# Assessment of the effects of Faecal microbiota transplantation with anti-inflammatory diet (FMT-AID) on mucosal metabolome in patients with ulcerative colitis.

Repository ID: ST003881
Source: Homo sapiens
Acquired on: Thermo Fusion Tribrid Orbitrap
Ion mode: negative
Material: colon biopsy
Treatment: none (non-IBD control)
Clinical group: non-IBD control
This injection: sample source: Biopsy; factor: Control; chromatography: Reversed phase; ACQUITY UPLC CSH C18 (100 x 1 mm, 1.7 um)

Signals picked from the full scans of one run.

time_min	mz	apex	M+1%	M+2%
2.70	118.998	1.2e4	-	-
2.70	112.051	8.6e3	-	-
2.70	102.933	8.3e3	-	-
2.70	326.972	8.2e3	-	-
2.70	252.916	7.9e3	-	-
2.70	137.036	5.5e3	-	-
2.70	174.961	5.5e3	-	-
2.73	88.988	7.3e4	-	-
2.73	422.088	9.5e3	-	-
2.73	232.915	9.5e3	-	-
2.73	196.885	9.1e3	-	-
2.73	238.997	6.6e3	-	-
2.76	164.947	6.5e4	-	-
2.76	157.901	3.3e4	-	-
2.76	142.996	2.7e4	-	-
2.76	246.887	2.3e4	-	-
2.76	241.892	2.1e4	-	-
2.76	249.109	1.4e4	-	-
2.76	73.970	1.3e4	-	-
2.76	347.103	9.8e3	-	-
2.76	248.910	8.8e3	-	-
2.76	170.941	8.7e3	-	-
2.76	286.105	7.5e3	-	-
2.79	90.994	2.8e4	-	-
2.79	186.904	2.2e4	-	-
2.79	281.950	1.3e4	-	-
2.79	232.945	1.1e4	-	-
2.79	286.970	9.4e3	-	-
2.79	88.012	9.4e3	-	-
2.79	206.968	7.7e3	-	-
2.79	178.880	7.4e3	-	-
2.82	320.092	2.6e4	-	-
2.82	146.923	2.5e4	-	-
2.82	205.933	1.6e4	-	-
2.82	143.933	1.0e4	-	-
2.82	392.113	9.6e3	-	-
2.82	359.853	7.8e3	-	-
2.82	286.908	7.5e3	-	-
2.82	232.935	7.3e3	-	-
2.85	184.916	3.2e4	-	-
2.85	105.017	3.0e4	-	-
2.85	91.013	3.0e4	-	-
2.85	197.032	1.7e4	-	-
2.85	260.916	1.6e4	-	-
2.85	142.914	1.4e4	-	-
2.85	235.945	1.1e4	-	-
2.85	221.082	9.4e3	-	-
2.85	227.894	8.6e3	-	-
2.85	102.933	8.1e3	-	-
2.85	139.040	8.1e3	-	-
2.85	203.936	7.8e3	-	-
2.85	202.916	6.8e3	-	-
2.85	224.999	6.7e3	-	-
2.85	218.963	5.5e3	-	-
2.88	303.084	6.0e4	17	-
2.88	98.956	3.8e4	-	-
2.88	347.110	3.3e4	-	-
2.88	204.967	1.5e4	-	-
2.88	248.919	1.1e4	-	-
2.88	155.874	9.9e3	-	-
2.88	251.938	8.3e3	-	-
2.88	143.935	8.0e3	-	-
2.88	291.875	7.2e3	-	-
2.88	77.013	5.9e3	-	-
2.88	150.980	5.8e3	-	-
2.88	325.901	5.7e3	-	-
2.88	166.059	5.5e3	-	-
2.91	285.073	1.2e4	-	-
2.91	101.941	1.1e4	-	-
2.91	180.912	9.4e3	-	-
2.91	433.872	9.0e3	-	-
2.91	161.894	8.0e3	-	-
2.91	164.895	7.5e3	-	-
2.91	172.061	7.0e3	-	-
2.91	290.967	6.6e3	-	-
2.91	311.834	5.6e3	-	-
2.94	171.027	1.1e5	-	-
2.94	190.928	6.4e4	-	-
2.94	318.077	5.0e4	-	-
2.94	232.998	4.0e4	-	-
2.94	247.963	3.1e4	-	-
2.94	368.999	2.8e4	-	-
2.94	353.896	2.4e4	-	-
2.94	352.854	2.0e4	-	-
2.94	194.924	1.9e4	-	-
2.94	451.121	1.8e4	-	-
2.94	233.947	1.6e4	-	-
2.94	185.963	1.6e4	-	-
2.94	188.018	1.5e4	-	-
2.94	273.073	1.4e4	-	-
2.94	189.021	1.2e4	-	-
2.94	336.060	1.2e4	-	-
2.94	239.015	1.2e4	-	-
2.94	297.945	1.0e4	-	-
2.94	325.066	9.5e3	-	-
2.94	222.989	8.3e3	-	-
2.94	315.950	8.0e3	-	-
2.94	160.999	8.0e3	-	-
2.94	148.939	7.0e3	-	-
2.94	252.904	6.3e3	-	-
